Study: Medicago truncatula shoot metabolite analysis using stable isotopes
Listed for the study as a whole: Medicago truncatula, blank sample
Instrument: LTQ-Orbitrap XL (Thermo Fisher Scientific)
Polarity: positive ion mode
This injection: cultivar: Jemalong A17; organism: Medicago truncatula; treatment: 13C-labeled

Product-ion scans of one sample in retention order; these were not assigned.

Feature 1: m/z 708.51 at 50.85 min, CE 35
(607.37, 102),(663.38, 999),(664.37, 175)

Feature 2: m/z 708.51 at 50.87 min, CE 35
(607.34, 124),(608.43, 33),(663.34, 999),(664.35, 258)

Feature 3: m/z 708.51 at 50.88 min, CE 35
(607.29, 96),(608.41, 32),(663.36, 999),(664.38, 246)

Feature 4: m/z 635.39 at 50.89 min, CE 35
(574.74, 477),(575.59, 999),(576.47, 877),(577.48, 196),(604.46, 50),(605.49, 72),(606.49, 47)

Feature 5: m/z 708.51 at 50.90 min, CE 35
(607.36, 112),(608.46, 38),(663.34, 999),(664.36, 267)

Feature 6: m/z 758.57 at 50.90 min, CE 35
(281.25, 109),(478.20, 90),(502.70, 136),(546.58, 90),(556.48, 120),(599.55, 175),(600.54, 999),(601.64, 299),(677.30, 186),(739.58, 211)

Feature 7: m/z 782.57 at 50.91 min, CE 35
(502.50, 333),(520.46, 184),(598.59, 229),(599.46, 81),(641.68, 122),(721.86, 153),(722.51, 999),(723.43, 443),(763.55, 97),(764.70, 70)

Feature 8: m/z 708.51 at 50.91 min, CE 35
(607.32, 96),(608.46, 32),(663.39, 999),(664.38, 214)

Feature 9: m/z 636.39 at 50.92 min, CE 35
(575.52, 230),(576.52, 999),(577.53, 727),(578.51, 123),(605.46, 42),(606.45, 54),(607.46, 31)

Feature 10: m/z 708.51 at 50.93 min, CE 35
(607.30, 102),(608.40, 30),(663.39, 999),(664.39, 197)

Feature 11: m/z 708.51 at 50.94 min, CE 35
(607.34, 96),(663.37, 999),(664.36, 141)

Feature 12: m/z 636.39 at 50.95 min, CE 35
(575.69, 377),(576.54, 999),(577.48, 785),(578.45, 126),(605.47, 51),(606.47, 69),(607.51, 35),(609.56, 32)

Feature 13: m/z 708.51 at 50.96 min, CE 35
(607.36, 121),(608.40, 31),(663.38, 999),(664.41, 249)

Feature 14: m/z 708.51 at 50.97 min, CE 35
(607.32, 105),(608.44, 45),(663.34, 999),(664.35, 348)

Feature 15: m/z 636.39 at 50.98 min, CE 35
(575.48, 317),(576.53, 999),(577.51, 731),(578.46, 145),(605.53, 49),(606.51, 66)

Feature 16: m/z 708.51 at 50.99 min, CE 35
(607.38, 121),(608.48, 35),(663.36, 999),(664.36, 266)

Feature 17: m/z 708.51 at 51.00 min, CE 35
(607.39, 110),(608.45, 61),(663.37, 999),(664.34, 534)

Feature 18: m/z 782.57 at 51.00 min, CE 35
(486.43, 122),(487.49, 114),(502.37, 255),(520.46, 138),(544.46, 248),(545.45, 334),(598.55, 200),(721.42, 125),(722.48, 999),(723.54, 451)

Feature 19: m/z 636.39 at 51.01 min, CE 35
(575.57, 430),(576.51, 999),(577.52, 591),(578.49, 92),(605.47, 48),(606.49, 46)

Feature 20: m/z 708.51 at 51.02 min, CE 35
(607.28, 110),(608.30, 44),(663.38, 999),(664.39, 238)

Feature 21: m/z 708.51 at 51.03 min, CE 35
(607.29, 110),(608.35, 88),(663.42, 999),(664.35, 716)

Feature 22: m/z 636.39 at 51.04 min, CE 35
(575.50, 367),(576.51, 999),(577.52, 593),(578.46, 94),(605.61, 50),(606.48, 40)

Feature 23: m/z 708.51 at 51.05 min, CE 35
(607.34, 114),(608.36, 35),(663.35, 999),(664.35, 245)

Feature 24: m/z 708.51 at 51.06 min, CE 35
(607.31, 102),(608.46, 76),(663.39, 999),(664.38, 622)

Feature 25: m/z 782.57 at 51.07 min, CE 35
(486.42, 296),(502.46, 208),(544.49, 234),(545.50, 388),(546.64, 217),(598.64, 150),(722.29, 999),(723.35, 659),(764.12, 110),(764.90, 114)

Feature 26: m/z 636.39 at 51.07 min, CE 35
(575.50, 412),(576.53, 999),(577.51, 547),(578.47, 89),(605.62, 50),(606.51, 49)

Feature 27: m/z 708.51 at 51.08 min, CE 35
(607.38, 125),(663.36, 999),(664.38, 185)

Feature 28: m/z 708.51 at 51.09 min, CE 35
(607.38, 106),(608.43, 36),(663.36, 999),(664.33, 285)

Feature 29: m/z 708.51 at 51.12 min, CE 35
(607.33, 106),(608.38, 40),(663.33, 999),(664.44, 272)

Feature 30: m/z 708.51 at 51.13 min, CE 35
(607.35, 101),(663.34, 999),(664.36, 170)
